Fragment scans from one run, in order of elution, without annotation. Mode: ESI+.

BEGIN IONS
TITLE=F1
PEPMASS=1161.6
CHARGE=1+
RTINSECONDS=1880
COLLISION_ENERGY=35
1143.8 100
698.1 97
1046.6 65
1143.2 48
1125.2 47
772.2 42
632.4 41
1144.8 40
390.2 37
1130.7 36
859.3 29
958.4 24
975.6 24
1102.8 24
643.1 24
950.5 24
1111.9 24
1142.0 23
1010.8 23
841.3 23
659.1 22
921.8 22
922.6 20
823.3 19
974.1 19
502.4 18
454.2 17
355.1 17
END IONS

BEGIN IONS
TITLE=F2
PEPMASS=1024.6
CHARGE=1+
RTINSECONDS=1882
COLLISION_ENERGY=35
953.6 100
980.5 97
1006.7 90
907.7 42
935.7 37
1006.1 36
1007.6 18
794.5 17
909.7 15
994.6 12
822.7 12
985.8 12
723.3 12
891.7 12
987.6 10
988.3 10
977.7 10
706.9 9
962.8 9
969.9 8
863.6 8
907.1 8
840.6 8
950.3 7
715.7 7
1000.1 7
944.0 6
989.0 6
END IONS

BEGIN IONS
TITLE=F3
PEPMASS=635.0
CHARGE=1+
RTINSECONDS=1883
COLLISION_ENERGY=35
617.0 100
616.3 68
598.8 41
618.0 32
427.9 26
458.0 21
615.2 20
426.0 18
520.9 17
485.1 14
588.5 13
614.2 12
520.1 11
424.0 11
517.9 11
517.1 11
483.1 11
515.0 11
424.9 9
483.9 9
589.7 9
605.3 9
590.6 8
525.9 8
560.8 7
576.0 7
597.0 7
480.8 7
END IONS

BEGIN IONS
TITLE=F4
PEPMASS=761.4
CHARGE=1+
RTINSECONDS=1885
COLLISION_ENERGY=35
405.1 100
743.4 84
244.2 81
387.2 63
742.7 57
724.9 54
744.2 28
741.0 26
518.2 22
714.9 21
646.6 21
357.3 19
665.0 15
226.1 15
625.0 15
489.9 14
500.2 12
716.2 10
272.2 10
289.9 10
706.8 10
342.0 10
723.3 10
359.0 10
717.1 9
742.1 9
725.9 9
667.0 9
END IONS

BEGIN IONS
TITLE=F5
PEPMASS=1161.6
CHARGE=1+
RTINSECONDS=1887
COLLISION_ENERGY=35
1046.5 100
1143.6 73
1142.6 52
1144.6 48
1139.8 39
698.3 34
1124.9 31
754.3 25
1146.5 24
772.2 24
643.2 23
512.3 22
958.3 22
979.1 20
1131.5 20
859.4 18
1141.2 18
876.6 18
1117.2 18
690.1 17
1111.5 17
975.4 17
1107.8 17
1147.7 16
883.4 16
797.0 15
1075.5 15
1011.2 15
END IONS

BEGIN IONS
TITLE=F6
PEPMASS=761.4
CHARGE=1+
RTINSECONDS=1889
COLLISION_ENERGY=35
743.2 100
244.2 84
405.2 77
387.1 61
357.3 25
517.9 20
724.8 18
742.2 16
744.5 14
226.1 13
647.1 12
489.9 12
714.8 11
472.3 11
404.6 11
741.0 10
359.5 9
262.9 8
724.2 8
342.1 8
725.7 8
716.9 8
500.3 8
664.2 7
722.7 7
625.0 7
388.0 6
290.0 6
END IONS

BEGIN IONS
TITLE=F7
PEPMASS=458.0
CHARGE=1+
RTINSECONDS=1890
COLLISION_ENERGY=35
440.1 100
439.4 43
266.1 21
441.0 19
421.9 17
414.0 14
364.0 12
437.9 10
200.0 9
457.9 8
427.9 8
412.1 7
400.0 7
420.0 7
384.0 7
338.2 6
351.1 6
399.0 5
265.2 5
413.1 5
429.7 5
415.0 5
416.9 4
424.0 4
430.6 4
365.9 4
449.1 4
397.6 4
END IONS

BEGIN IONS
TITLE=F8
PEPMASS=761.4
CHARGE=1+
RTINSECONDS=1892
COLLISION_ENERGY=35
743.2 100
244.2 57
405.1 56
387.1 39
646.9 20
725.0 18
518.0 16
357.3 13
226.2 12
740.9 11
472.3 11
742.0 10
723.0 10
716.3 8
290.1 7
489.9 6
404.5 6
359.0 6
388.1 5
500.3 5
731.7 5
700.5 5
726.2 5
647.6 5
746.0 5
714.8 4
728.8 4
733.5 4
END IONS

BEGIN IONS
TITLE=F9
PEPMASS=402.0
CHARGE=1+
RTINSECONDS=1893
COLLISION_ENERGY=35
385.0 100
384.1 96
383.3 93
250.0 48
386.0 46
387.1 29
382.5 27
360.8 15
373.1 13
355.8 13
401.9 11
307.2 11
366.1 11
358.1 10
371.0 9
374.0 8
365.2 8
359.9 8
340.0 7
359.0 7
357.1 7
325.9 7
381.2 6
308.2 6
294.9 6
338.0 5
328.0 5
289.1 5
END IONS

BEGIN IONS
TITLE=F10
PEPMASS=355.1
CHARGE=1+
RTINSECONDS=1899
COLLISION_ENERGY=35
267.0 100
336.9 80
284.8 16
266.4 11
337.8 11
310.8 9
354.8 8
319.0 6
309.1 5
295.1 5
325.0 5
327.2 4
313.2 4
297.1 4
314.0 4
326.2 3
320.1 3
282.6 3
261.0 3
339.0 3
293.1 3
241.1 2
316.9 2
335.0 2
251.1 2
END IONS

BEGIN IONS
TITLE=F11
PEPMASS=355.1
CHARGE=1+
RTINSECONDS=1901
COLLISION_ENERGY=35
267.0 100
337.0 59
284.8 14
336.2 9
337.9 7
313.9 6
325.0 6
327.1 6
311.0 5
334.9 5
261.0 4
318.7 4
309.0 4
310.1 4
297.1 3
338.8 3
312.9 3
326.1 3
269.1 2
299.1 2
241.0 2
295.1 2
END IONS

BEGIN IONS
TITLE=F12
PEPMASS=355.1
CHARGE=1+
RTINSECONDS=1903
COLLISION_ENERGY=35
267.0 100
336.9 69
285.1 12
310.7 12
336.2 11
337.9 10
354.9 9
266.3 8
327.0 7
318.7 6
335.0 6
284.4 5
325.0 4
227.1 4
313.7 4
339.0 4
319.6 4
199.1 3
241.2 3
326.2 3
280.5 3
293.1 3
255.1 2
295.1 2
311.9 2
283.2 2
253.2 2
259.1 2
END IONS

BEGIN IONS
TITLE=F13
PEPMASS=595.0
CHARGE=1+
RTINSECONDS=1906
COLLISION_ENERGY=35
418.0 100
577.0 69
266.1 61
475.1 40
578.0 40
576.4 38
352.1 37
232.0 17
386.1 16
559.1 15
558.4 14
500.7 13
575.2 13
480.9 12
551.0 12
472.1 11
419.0 10
549.0 8
566.6 7
518.8 7
549.9 7
488.1 7
578.9 7
264.9 7
557.0 6
522.9 6
535.1 6
560.8 6
END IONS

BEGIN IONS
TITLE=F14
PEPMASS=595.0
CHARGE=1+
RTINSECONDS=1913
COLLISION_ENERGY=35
576.8 100
418.1 84
266.0 50
352.0 31
578.1 29
475.0 25
558.8 21
480.7 14
265.1 13
386.0 13
574.9 11
551.1 10
232.0 8
472.1 7
459.1 7
443.3 6
594.7 6
548.9 5
502.2 5
200.0 5
535.9 5
500.5 5
565.1 4
530.9 4
550.2 4
501.2 4
519.0 4
548.2 4
END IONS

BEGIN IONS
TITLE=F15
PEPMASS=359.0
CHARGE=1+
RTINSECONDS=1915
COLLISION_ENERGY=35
340.9 100
314.7 9
358.9 9
342.0 8
339.0 6
330.1 6
323.0 5
315.7 4
313.1 4
331.1 4
265.0 3
317.8 3
326.8 3
269.2 3
286.9 3
302.5 3
342.9 2
245.2 2
244.1 2
270.2 2
298.5 2
253.2 2
END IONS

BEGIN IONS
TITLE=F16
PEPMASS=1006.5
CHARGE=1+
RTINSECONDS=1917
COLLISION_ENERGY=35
820.4 100
656.4 43
838.4 36
988.4 22
856.4 21
725.4 16
987.6 15
670.3 13
688.3 12
389.3 11
874.3 11
674.4 11
969.8 10
989.3 9
488.3 8
837.8 7
743.3 7
985.0 6
557.2 5
802.8 5
971.4 5
803.6 4
991.8 4
959.9 4
891.8 4
575.3 4
952.8 3
985.9 3
END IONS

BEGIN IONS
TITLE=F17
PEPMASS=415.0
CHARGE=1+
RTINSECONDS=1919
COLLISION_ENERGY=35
397.1 100
327.0 71
396.3 49
232.7 20
371.1 16
379.0 13
321.0 12
369.1 12
414.8 10
344.6 8
395.1 8
368.1 8
374.1 7
378.3 7
387.1 6
370.3 6
386.3 6
398.2 5
356.9 5
385.3 4
377.0 4
356.2 4
355.4 4
341.5 4
351.9 4
330.2 4
301.4 3
405.3 3
END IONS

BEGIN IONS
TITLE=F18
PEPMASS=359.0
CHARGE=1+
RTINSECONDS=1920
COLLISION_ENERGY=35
340.9 100
359.0 9
315.1 7
339.0 6
342.1 6
318.0 6
264.9 5
323.1 4
331.0 3
327.0 3
274.2 3
268.1 3
316.9 3
330.0 3
313.3 3
269.1 3
285.2 3
314.4 3
343.3 2
229.0 2
270.1 2
287.1 2
END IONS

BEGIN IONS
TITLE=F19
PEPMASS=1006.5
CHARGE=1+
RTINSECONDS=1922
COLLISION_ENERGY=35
820.4 100
656.4 41
838.5 32
856.4 23
725.4 19
670.3 17
988.4 16
837.8 15
874.4 15
688.5 14
989.4 13
389.1 10
488.3 10
674.3 10
985.0 9
743.4 8
987.5 7
891.3 6
803.4 5
575.3 5
969.8 4
978.7 4
971.4 4
557.3 4
739.1 4
570.9 3
898.7 3
821.4 3
END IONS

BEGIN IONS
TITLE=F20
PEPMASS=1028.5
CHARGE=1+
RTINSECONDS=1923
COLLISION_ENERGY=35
1011.6 100
1011.0 20
1009.9 8
868.5 8
914.7 5
939.6 5
993.2 4
998.5 4
913.6 3
896.6 3
END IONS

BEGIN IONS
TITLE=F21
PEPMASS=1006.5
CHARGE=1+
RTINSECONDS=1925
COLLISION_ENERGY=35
820.3 100
838.3 41
656.3 39
856.5 23
725.3 20
488.3 14
389.3 12
688.4 11
670.5 10
988.3 10
803.4 10
874.6 9
557.2 8
743.4 8
891.8 7
989.0 7
989.7 7
674.2 6
987.6 6
575.4 4
761.4 4
985.2 4
669.9 4
969.6 3
935.6 3
874.0 3
921.5 3
828.5 3
END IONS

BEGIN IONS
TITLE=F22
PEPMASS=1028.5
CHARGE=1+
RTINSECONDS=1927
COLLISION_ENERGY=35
1011.5 100
1010.8 22
1009.7 8
896.6 7
868.6 4
939.8 4
914.3 4
998.6 4
983.5 4
981.7 4
913.6 3
914.9 3
993.6 2
END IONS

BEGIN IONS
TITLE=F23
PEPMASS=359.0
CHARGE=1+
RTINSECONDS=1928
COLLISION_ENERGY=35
341.0 100
340.3 24
314.9 12
342.0 9
339.1 7
359.0 6
270.1 5
323.0 5
331.2 5
316.1 4
318.0 4
274.1 4
314.3 4
265.0 4
313.1 4
329.4 4
330.2 4
327.1 3
317.1 3
287.2 3
295.2 3
273.3 3
284.6 3
267.0 3
257.1 2
338.4 2
272.2 2
226.0 2
END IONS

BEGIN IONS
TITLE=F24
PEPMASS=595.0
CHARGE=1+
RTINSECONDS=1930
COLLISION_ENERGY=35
577.0 100
418.0 70
266.0 46
578.0 37
352.1 34
576.2 34
559.0 29
475.1 27
558.3 14
550.9 14
548.7 13
500.9 11
458.9 11
531.8 10
265.0 10
481.1 10
232.1 9
549.8 9
574.9 9
386.1 7
480.4 7
535.1 7
594.8 7
419.0 7
506.7 6
533.1 6
385.1 6
578.9 6
END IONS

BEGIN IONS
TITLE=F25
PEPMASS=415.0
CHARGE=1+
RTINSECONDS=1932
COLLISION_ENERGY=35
397.0 100
327.0 81
396.3 45
371.0 20
398.1 13
395.1 13
378.8 11
232.9 10
368.2 10
414.9 9
369.2 9
387.2 8
344.3 6
329.2 6
370.2 6
386.2 5
358.8 5
373.9 5
345.0 5
399.0 5
320.4 5
301.1 5
286.7 4
342.9 4
315.2 4
325.3 4
385.1 4
232.0 4
END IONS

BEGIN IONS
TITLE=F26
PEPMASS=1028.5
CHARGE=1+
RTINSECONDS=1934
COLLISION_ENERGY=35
1011.5 100
1010.4 19
998.6 7
914.0 6
939.6 6
1009.2 5
993.3 4
992.0 4
893.2 4
868.7 4
981.7 3
989.6 2
842.5 2
783.4 2
975.2 2
896.2 2
997.6 2
END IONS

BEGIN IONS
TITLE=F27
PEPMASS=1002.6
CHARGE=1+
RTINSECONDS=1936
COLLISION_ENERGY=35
985.2 100
913.5 78
914.6 48
895.4 33
878.4 25
896.4 25
888.8 22
814.3 22
800.4 22
966.4 21
764.3 20
973.2 19
877.3 17
984.3 16
967.2 16
957.0 16
782.4 16
941.5 15
796.4 15
923.2 15
986.0 15
976.2 14
801.7 14
959.4 13
969.3 13
579.1 11
972.0 11
977.1 11
END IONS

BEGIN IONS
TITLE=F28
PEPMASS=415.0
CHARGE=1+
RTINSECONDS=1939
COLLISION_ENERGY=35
397.0 100
326.9 73
396.2 48
232.8 20
370.9 13
395.0 13
320.9 12
379.0 10
397.9 10
368.4 8
414.9 8
367.5 7
399.2 7
344.1 6
386.5 6
356.8 6
344.9 6
373.5 6
370.1 6
228.3 6
301.2 5
378.1 5
341.1 5
342.9 5
359.0 5
387.2 4
279.2 4
372.6 4
END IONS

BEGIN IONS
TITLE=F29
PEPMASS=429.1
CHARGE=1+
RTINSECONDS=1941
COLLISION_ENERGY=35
411.0 100
341.2 47
410.4 42
385.1 14
409.0 14
393.1 13
412.0 12
428.9 12
368.2 9
334.9 8
387.9 7
340.6 7
383.1 7
384.3 6
367.0 6
369.2 5
375.0 5
343.3 4
400.4 4
370.2 4
394.3 4
358.3 4
357.0 4
390.9 4
392.3 4
371.1 3
387.0 3
356.1 3
END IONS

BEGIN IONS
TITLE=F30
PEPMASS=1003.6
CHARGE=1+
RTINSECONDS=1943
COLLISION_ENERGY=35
985.5 100
984.6 98
913.5 82
895.6 72
956.8 66
800.4 65
914.5 54
877.6 52
889.0 39
986.4 36
942.4 31
973.0 28
896.6 27
967.8 26
975.6 26
982.6 23
948.6 22
943.7 22
967.0 21
764.4 21
931.3 18
974.7 17
862.7 17
783.4 17
939.6 17
738.4 15
955.3 15
710.2 14
END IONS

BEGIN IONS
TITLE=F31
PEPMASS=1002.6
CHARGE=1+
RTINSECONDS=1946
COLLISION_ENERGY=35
984.4 100
913.6 74
983.3 50
887.8 43
895.5 37
965.9 30
782.4 30
800.3 29
877.4 27
865.7 25
958.8 20
936.2 17
908.3 15
947.5 14
955.7 14
796.3 13
859.5 13
974.5 13
980.5 12
985.4 12
850.1 12
749.0 11
858.2 11
870.2 10
987.8 10
915.2 10
841.2 10
977.5 9
END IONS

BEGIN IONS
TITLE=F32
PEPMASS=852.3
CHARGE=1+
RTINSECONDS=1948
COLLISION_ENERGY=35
834.4 100
824.4 30
822.3 29
833.6 27
816.3 20
835.4 13
804.5 13
805.7 12
737.8 10
792.7 10
786.3 7
814.0 7
831.9 6
815.5 5
779.6 5
823.4 4
772.1 4
791.9 4
794.1 4
825.4 4
807.6 4
808.6 3
806.5 3
715.8 3
756.5 3
736.8 3
770.3 3
716.7 3
END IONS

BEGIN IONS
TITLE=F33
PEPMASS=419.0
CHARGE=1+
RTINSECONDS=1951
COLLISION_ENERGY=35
401.0 100
400.2 32
375.1 14
325.1 11
418.9 10
383.0 9
344.8 9
398.9 8
391.2 7
403.0 6
374.2 6
402.1 6
377.3 6
389.1 6
390.2 6
373.0 6
378.0 5
382.3 4
361.1 4
324.4 4
267.0 4
372.2 3
359.0 3
358.3 3
329.0 3
347.2 3
305.2 3
381.5 3
END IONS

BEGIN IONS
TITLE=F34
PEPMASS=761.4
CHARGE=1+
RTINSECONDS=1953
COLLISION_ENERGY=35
742.9 100
743.7 52
724.9 40
646.7 40
742.1 27
405.2 25
714.8 24
244.2 22
740.8 21
387.1 20
716.9 17
664.9 15
722.9 10
717.7 10
701.5 10
625.1 8
647.4 8
697.0 8
668.0 7
700.2 7
472.2 7
744.7 7
629.3 7
719.6 7
673.0 7
667.0 6
698.0 6
357.3 6
END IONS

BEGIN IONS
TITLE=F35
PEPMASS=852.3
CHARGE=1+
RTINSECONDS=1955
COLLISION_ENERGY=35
834.4 100
822.5 29
824.5 21
833.5 18
815.9 16
804.4 12
835.4 8
807.7 7
806.6 7
823.7 6
737.4 6
794.6 6
805.9 5
831.9 5
816.7 5
793.6 5
758.4 4
786.3 4
817.6 4
825.5 4
813.9 3
716.1 3
719.8 3
821.8 3
774.3 3
745.5 3
724.8 3
717.4 3
END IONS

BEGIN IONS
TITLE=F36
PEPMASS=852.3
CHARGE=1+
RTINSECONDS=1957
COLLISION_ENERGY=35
834.5 100
833.7 35
824.4 25
816.1 22
822.3 21
804.3 15
835.5 14
737.8 11
805.7 11
813.9 7
823.4 6
831.7 6
806.5 6
786.2 6
825.5 5
807.4 5
715.9 4
780.0 4
776.3 3
832.5 3
775.4 3
791.5 3
815.3 3
774.3 3
768.1 3
765.5 3
817.0 3
821.2 3
END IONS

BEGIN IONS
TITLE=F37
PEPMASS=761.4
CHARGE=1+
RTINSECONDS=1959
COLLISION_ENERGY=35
743.0 100
724.8 36
646.9 18
741.0 18
744.2 15
387.1 14
244.3 13
714.8 12
723.0 11
717.3 11
742.1 10
716.1 10
667.9 9
700.9 9
725.8 8
624.9 8
405.1 7
699.0 6
706.5 6
357.2 5
633.5 5
730.8 5
708.8 5
667.0 4
673.1 4
738.7 4
731.5 4
696.5 4
END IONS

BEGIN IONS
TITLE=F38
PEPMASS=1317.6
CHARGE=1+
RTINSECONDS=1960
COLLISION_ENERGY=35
1299.2 100
1299.9 65
1173.8 46
1296.8 38
1281.6 27
1194.6 24
846.4 22
1119.6 21
732.1 20
1176.8 20
1230.4 18
993.4 18
1280.7 17
1284.0 16
527.2 16
1212.1 15
1263.5 14
1286.7 14
1282.6 14
1062.6 14
1236.7 13
1298.2 13
1101.5 13
1080.6 12
1060.6 12
1007.5 12
1069.6 11
1006.2 11
END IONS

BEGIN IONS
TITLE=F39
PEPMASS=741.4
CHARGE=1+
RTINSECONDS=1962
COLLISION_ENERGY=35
724.5 100
722.8 82
723.8 76
707.4 24
681.1 23
626.9 21
704.7 20
721.1 13
664.4 12
567.4 11
646.8 11
694.8 11
605.1 11
706.3 11
682.1 9
453.3 9
702.7 9
471.5 9
644.5 8
585.4 7
711.3 7
647.8 7
705.5 7
678.9 7
720.5 6
725.8 6
497.3 5
677.9 5
END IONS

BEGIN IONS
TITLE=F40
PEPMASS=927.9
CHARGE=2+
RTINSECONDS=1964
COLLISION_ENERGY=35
909.8 100
843.5 44
1278.7 39
908.9 37
756.4 30
1104.6 26
855.3 21
799.0 21
1191.6 20
900.8 18
789.7 16
814.0 14
844.5 14
1105.6 14
881.7 13
1279.6 13
891.3 13
990.6 13
1047.5 12
899.6 11
757.5 10
856.2 9
883.1 9
867.8 9
892.1 9
1192.5 9
813.2 9
699.4 9
END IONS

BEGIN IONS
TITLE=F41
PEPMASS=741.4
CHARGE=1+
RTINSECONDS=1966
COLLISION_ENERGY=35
724.5 100
723.2 78
681.5 20
707.4 18
567.4 11
704.7 11
706.6 10
627.1 9
664.6 8
705.9 8
453.3 7
584.4 7
471.2 7
531.4 6
497.4 5
585.3 5
369.2 5
713.1 4
514.4 4
605.0 4
721.4 4
722.3 4
550.5 4
690.4 4
694.8 4
463.2 4
454.3 4
680.7 4
END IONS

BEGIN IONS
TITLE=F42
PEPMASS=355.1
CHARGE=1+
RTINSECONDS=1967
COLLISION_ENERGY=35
266.9 100
337.0 66
336.3 16
285.0 14
311.0 9
338.0 8
327.0 7
326.2 6
355.0 6
261.0 5
284.3 4
339.1 4
314.1 4
319.1 4
241.1 4
325.3 3
324.6 3
310.2 3
295.0 3
309.1 3
237.1 2
295.9 2
312.1 2
END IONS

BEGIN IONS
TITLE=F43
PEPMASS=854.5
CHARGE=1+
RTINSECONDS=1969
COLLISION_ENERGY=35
836.6 100
837.6 77
836.0 43
835.3 28
739.8 22
818.0 20
807.8 15
824.5 15
806.2 13
777.6 10
819.1 10
823.8 10
681.5 9
833.8 9
820.6 9
794.7 9
680.5 8
793.9 8
792.2 8
819.8 7
698.5 7
697.6 6
773.9 6
815.7 6
696.5 6
644.3 6
664.4 5
567.5 5
END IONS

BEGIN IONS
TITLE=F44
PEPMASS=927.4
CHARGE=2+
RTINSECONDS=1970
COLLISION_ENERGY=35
909.2 100
813.0 36
908.1 30
891.2 29
906.9 23
1104.5 23
888.6 19
896.4 17
881.0 15
1278.4 15
1047.4 14
855.1 14
882.7 13
805.0 12
843.2 12
876.5 12
883.7 11
756.5 11
833.5 11
910.1 11
790.6 10
911.2 10
873.5 10
897.1 9
912.0 9
872.7 9
899.8 9
821.3 9
END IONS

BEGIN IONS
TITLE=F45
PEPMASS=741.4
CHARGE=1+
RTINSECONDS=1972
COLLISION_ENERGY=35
724.4 100
723.3 54
681.6 16
707.6 15
626.9 14
722.4 13
704.8 10
584.5 9
706.6 9
453.3 8
721.0 7
654.5 7
664.5 7
567.4 7
471.2 6
514.3 6
647.5 6
531.3 6
644.6 5
497.3 5
705.7 5
690.5 4
435.2 4
694.8 4
663.7 4
646.6 4
689.6 4
289.3 3
END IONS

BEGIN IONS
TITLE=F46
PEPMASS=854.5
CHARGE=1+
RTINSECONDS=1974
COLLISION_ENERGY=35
836.9 100
835.9 71
837.8 35
818.1 24
807.7 16
819.1 16
739.8 16
794.6 15
824.4 14
820.7 13
823.4 12
820.1 12
808.9 10
777.0 10
826.5 10
816.5 9
817.4 9
680.4 9
833.5 8
834.6 8
806.3 7
471.5 7
760.8 7
728.3 7
788.3 6
386.4 6
681.3 6
697.3 6
END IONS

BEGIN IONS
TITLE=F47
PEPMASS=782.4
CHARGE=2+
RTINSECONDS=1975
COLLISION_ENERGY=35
763.6 100
667.9 54
1179.5 34
764.6 30
746.0 30
1050.6 28
1250.8 24
762.1 21
922.5 21
724.8 18
647.4 17
743.8 17
758.5 16
514.3 13
688.8 12
766.7 12
676.7 11
736.5 11
719.0 11
923.6 10
296.1 10
738.6 10
667.1 9
757.3 9
754.7 9
723.9 9
1180.4 8
629.8 8
END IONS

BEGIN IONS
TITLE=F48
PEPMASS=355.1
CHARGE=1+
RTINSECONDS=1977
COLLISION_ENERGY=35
267.0 100
337.1 72
336.4 32
354.8 12
311.1 10
284.9 9
338.1 8
318.7 8
326.6 6
260.8 5
309.1 5
327.2 5
314.0 4
335.1 4
312.0 4
339.1 4
297.2 4
283.1 4
269.0 3
251.0 3
281.0 3
310.2 3
325.2 3
328.5 3
237.0 3
292.8 2
295.0 2
253.1 2
END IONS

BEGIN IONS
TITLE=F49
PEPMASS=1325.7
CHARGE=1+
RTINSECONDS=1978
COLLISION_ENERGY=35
1095.8 100
1307.7 60
1210.7 43
1308.8 32
1306.8 17
1290.6 13
1297.9 13
1281.4 12
1193.9 12
1296.6 11
1285.2 10
1289.7 8
1221.4 7
1078.9 7
837.4 7
1194.6 6
1304.7 6
1295.5 6
1247.8 6
767.7 6
681.4 6
1189.7 6
1298.9 6
952.6 6
1263.3 5
1214.1 4
1193.0 4
1231.4 4
END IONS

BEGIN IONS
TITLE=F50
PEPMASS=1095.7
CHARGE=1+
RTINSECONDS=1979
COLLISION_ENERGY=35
1077.7 100
1078.8 70
1076.8 49
1051.7 35
1074.9 34
1059.0 23
1072.8 15
1062.0 13
1015.3 13
1001.1 13
724.5 13
1017.6 12
960.1 12
1049.6 12
784.1 12
980.5 11
1056.0 11
584.5 10
919.3 10
1040.9 10
1075.6 10
1050.7 9
1006.9 8
1002.4 8
838.8 8
939.9 8
1039.6 8
1036.8 8
END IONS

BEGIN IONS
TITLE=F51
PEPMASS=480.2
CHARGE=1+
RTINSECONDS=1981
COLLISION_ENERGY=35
462.1 100
253.1 70
352.2 58
452.3 30
461.4 23
463.2 15
435.2 13
334.1 13
443.9 12
381.2 12
235.2 12
365.3 12
408.2 12
434.2 11
436.3 9
445.1 8
437.2 8
363.2 7
479.9 6
460.0 6
386.0 6
337.1 5
423.2 5
237.1 5
386.9 4
450.9 4
313.9 4
405.2 4
END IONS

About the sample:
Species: Homo sapiens
Acquired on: Thermo LTQ XL
Preparation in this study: Sweat pooled, frozen, lyophilized; SDS-PAGE in 2 gels (175 ug peptides or 2 ug protein), slices excised, in-gel digested, reversed-phase nanoLC-MS/MS (Easy-Spray PepMap) on LTQ XL.
Method: gel loaded with 175ug_Peptide
Fraction: gel slice 5
Material: sweat
Treatment: exercise on treadmill
Sample: chromatography: Reversed phase; Easy-Spray PepMap 50µm x 150µm, 100Å, 2µm
Dataset: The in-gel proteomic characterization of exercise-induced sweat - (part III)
